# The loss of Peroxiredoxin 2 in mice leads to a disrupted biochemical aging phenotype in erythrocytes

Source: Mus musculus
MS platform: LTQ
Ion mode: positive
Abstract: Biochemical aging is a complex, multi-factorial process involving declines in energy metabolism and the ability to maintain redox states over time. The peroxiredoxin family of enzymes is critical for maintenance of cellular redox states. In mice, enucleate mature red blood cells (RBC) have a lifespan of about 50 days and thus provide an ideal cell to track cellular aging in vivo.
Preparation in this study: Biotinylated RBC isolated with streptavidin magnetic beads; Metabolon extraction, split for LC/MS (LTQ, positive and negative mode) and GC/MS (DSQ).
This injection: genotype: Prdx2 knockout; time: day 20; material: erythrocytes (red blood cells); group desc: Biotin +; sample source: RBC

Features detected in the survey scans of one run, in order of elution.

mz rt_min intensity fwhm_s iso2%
682.7 5.48 3.7e4 3 -
364.2 5.48 3.6e4 5 -
578.4 5.48 3.3e4 3 -
888.2 5.48 2.7e4 2 -
755.5 5.48 2.6e4 12 -
740.4 5.48 2.5e4 5 -
735.7 5.48 1.6e4 2 -
334.3 5.48 1.4e4 4 -
188.2 5.48 1.3e4 10 -
235.2 5.48 1.3e4 8 -
869.9 5.48 1.1e4 4 -
758.2 5.49 3.8e4 3 -
646.6 5.49 2.6e4 4 -
623.4 5.49 2.6e4 2 -
340.5 5.49 2.4e4 5 -
452.2 5.49 2.3e4 10 -
104.2 5.49 1.7e4 19 -
781.4 5.49 1.7e4 6 -
668.2 5.49 1.6e4 5 -
533.5 5.49 1.5e4 2 -
798.6 5.49 5.0e4 2 -
315.2 5.49 3.4e4 10 -
400.3 5.49 2.8e4 6 -
823.8 5.49 2.2e4 4 -
673.2 5.49 2.1e4 3 -
493.5 5.49 2.1e4 2 -
237.2 5.49 2.0e4 5 -
672.3 5.49 1.9e4 3 -
187.1 5.49 1.8e4 2 -
574.3 5.49 1.7e4 10 -
719.6 5.49 1.7e4 4 -
724.1 5.49 1.7e4 3 -
692.3 5.49 1.6e4 6 -
848.3 5.49 1.6e4 3 -
924.3 5.49 1.6e4 2 -
492.4 5.49 1.5e4 4 -
194.8 5.49 1.1e4 3 -
320.1 5.50 5.7e4 2 -
321.2 5.50 5.2e4 3 -
793.9 5.50 4.2e4 2 -
